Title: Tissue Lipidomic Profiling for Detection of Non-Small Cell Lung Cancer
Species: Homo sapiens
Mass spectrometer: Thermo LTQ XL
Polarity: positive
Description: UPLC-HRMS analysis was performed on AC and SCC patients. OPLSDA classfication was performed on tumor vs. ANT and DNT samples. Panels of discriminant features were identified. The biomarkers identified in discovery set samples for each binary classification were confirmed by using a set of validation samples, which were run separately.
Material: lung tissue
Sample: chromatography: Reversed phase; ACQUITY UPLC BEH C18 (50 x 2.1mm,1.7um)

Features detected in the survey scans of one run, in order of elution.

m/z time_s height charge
813.6760 754 8.7e8 -
814.6793 757 4.6e8 -
817.6423 762 6.1e6 -
790.6232 764 1.5e7 1
594.5765 770 6.7e6 -
787.6605 772 3.2e8 1
576.5658 772 5.1e6 -
839.6911 780 2.0e7 1
841.6985 786 4.9e6 -
647.6101 789 1.4e7 -
620.5915 790 7.6e6 -
628.5961 792 1.6e7 -
647.4521 793 3.6e7 1
816.6394 793 1.1e7 -
664.5805 793 4.6e6 -
646.6067 794 3.1e7 -
868.6686 796 5.4e6 -
736.5686 797 5.9e6 -
629.6001 798 8.3e6 -
102.0908 800 5.1e6 -
792.6621 802 8.2e6 -
800.6080 802 7.9e6 1
902.6895 802 6.7e6 -
842.6543 802 6.1e6 1
812.6062 802 5.0e6 -
810.6730 803 3.9e7 1
784.6574 804 2.5e7 1
799.6606 804 1.0e7 -
774.5924 804 9.1e6 1
748.6127 804 7.8e6 1
720.5821 805 6.5e6 -
811.5957 805 4.7e6 -
817.6979 806 1.7e7 -
876.6736 806 1.3e7 1
690.5958 806 9.7e6 1
872.6285 806 8.8e6 -
789.6682 808 5.2e7 1
827.6914 808 4.8e7 1
762.5922 808 1.8e7 -
846.6127 808 1.4e7 1
826.6606 808 5.9e6 -
768.5452 808 5.2e6 -
766.6472 809 6.0e6 -
801.6758 812 4.0e8 1
833.7000 812 5.6e6 -
878.6902 814 3.6e7 1
832.2315 814 2.2e7 1
608.5918 814 4.6e6 -
852.6750 816 2.3e7 1
634.6067 816 1.1e7 1
776.6441 816 8.1e6 1
759.6296 816 5.6e6 1
788.6096 817 3.1e7 1
829.6756 817 1.1e7 1
904.7059 817 9.3e6 -
752.5510 817 7.0e6 -
616.5969 817 4.8e6 -
834.6292 819 8.5e6 -
854.6902 821 2.6e7 1
831.6858 821 1.3e7 1
763.5961 821 8.7e6 -
808.6131 821 7.9e6 -
632.6269 822 1.6e7 1
828.6760 822 1.4e7 -
880.6996 822 8.4e6 -
1136.7909 822 6.0e6 1
780.6634 822 5.0e6 -
798.6737 823 1.8e7 1
606.6128 823 1.2e7 1
810.6288 823 6.4e6 -
784.6128 823 5.0e6 -
758.5980 823 5.0e6 -
841.7061 824 4.5e7 1
844.6697 824 1.1e7 1
818.6568 824 4.6e6 -
648.6216 827 1.3e8 1
630.6113 827 6.7e7 1
184.0714 827 3.2e7 -
815.6911 828 1.0e9 1
604.5961 830 2.1e7 1
124.9984 830 5.5e6 -
622.6066 831 3.4e7 1
837.6741 831 8.4e6 -
812.6903 838 5.5e7 -
794.6792 839 1.1e7 1
875.6482 839 6.9e6 -
906.2507 841 2.3e7 1
819.7124 842 6.1e6 -
906.7213 842 4.9e6 -
829.7089 843 5.4e7 1
662.6391 843 5.8e6 -
618.6133 845 2.2e7 1
856.7076 845 1.8e7 -
804.6762 845 1.4e7 1
636.6238 846 3.2e7 1
880.7078 846 2.3e7 1
830.6917 846 1.2e7 1
624.6238 846 1.0e7 1
874.6459 846 8.9e6 -
857.7117 849 8.7e6 -
608.6296 852 8.5e6 -
634.6437 854 2.9e7 1
872.7026 854 1.0e7 1
846.6872 854 7.0e6 1
812.6486 855 7.4e6 -
369.3491 858 6.0e6 -
650.6395 859 1.7e8 1
843.7251 859 2.7e7 1
632.6291 860 8.9e7 1
672.6216 860 1.5e7 1
282.2766 860 6.3e6 -
898.7188 860 4.7e6 -
980.2705 861 2.6e7 1
638.6395 861 6.4e6 -
830.6570 863 5.9e6 -
121.1235 864 5.4e6 -
832.7107 871 1.2e7 -
664.6568 872 1.0e7 1
858.7240 872 5.2e6 1
652.6564 874 2.7e7 1
833.7145 876 7.5e6 -
636.6623 878 1.3e7 1
1054.2917 879 2.5e7 1
941.7995 885 4.9e6 -
968.7644 886 6.4e6 1
880.7124 891 8.7e7 1
863.6858 891 3.1e7 1
885.6682 891 1.2e7 1
406.3273 891 8.6e6 -
918.7491 891 7.1e6 1
197.0798 892 9.7e6 -
944.7651 895 1.4e7 1
894.7492 896 2.4e7 1
1128.3094 896 2.0e7 1
868.7339 898 1.2e7 1
599.4998 901 6.6e7 1
920.7640 903 2.9e7 1
818.7171 903 8.9e6 -
997.7979 903 6.3e6 -
792.7028 903 6.1e6 -
996.7943 903 4.6e6 -
970.7790 904 7.5e6 1
819.7213 906 5.2e6 -
844.7331 907 2.4e7 1
896.7636 909 9.5e7 1
870.7484 909 5.5e7 1
972.7943 911 1.2e7 1
946.7791 912 2.2e7 1
601.5148 917 1.7e7 -
625.5150 917 6.5e6 -
948.7935 918 2.6e7 1
714.6136 918 6.5e6 -
922.7786 920 6.9e7 1
974.8082 921 9.3e6 -
794.7163 921 5.2e6 -
846.7471 923 6.1e7 1
820.7318 923 2.0e7 1
903.7334 924 9.5e6 1
872.7624 926 2.2e8 1
898.7776 926 1.7e8 1
690.6119 926 1.6e7 1
877.7178 926 1.2e7 1
602.5178 929 8.3e6 -
627.5299 929 6.5e6 -
975.8119 929 5.9e6 -
860.7626 933 8.5e6 1
950.8077 934 1.9e7 1
886.7781 934 6.9e6 1
976.8225 934 6.3e6 -
924.7929 935 5.7e7 1
369.3486 937 1.7e8 1
121.1217 937 5.1e7 -
666.6131 937 4.2e7 1
929.7482 938 5.9e6 -
853.7173 940 6.8e6 -
692.6276 940 5.5e6 -
822.7465 941 2.1e7 1
874.7772 943 3.2e8 1
900.7926 943 1.9e8 1
848.7620 943 1.0e8 1
879.7327 943 2.2e7 1
796.7311 943 6.3e6 1
100.1981 943 5.4e6 -
905.7480 944 1.5e7 1
836.7630 950 5.3e6 -
888.7941 951 1.0e7 1
952.8246 952 2.0e7 1
862.7788 952 6.8e6 1
978.8391 953 5.7e6 1
926.8087 955 5.3e7 1
881.7487 958 1.7e7 1
577.5148 958 7.3e6 -
876.7938 959 1.6e8 1
902.8092 959 1.1e8 1
369.3486 959 8.2e7 1
850.7785 959 6.5e7 1
907.7644 959 1.3e7 1
100.3107 959 5.2e6 -
824.7630 961 2.2e7 1
855.7337 961 5.9e6 1
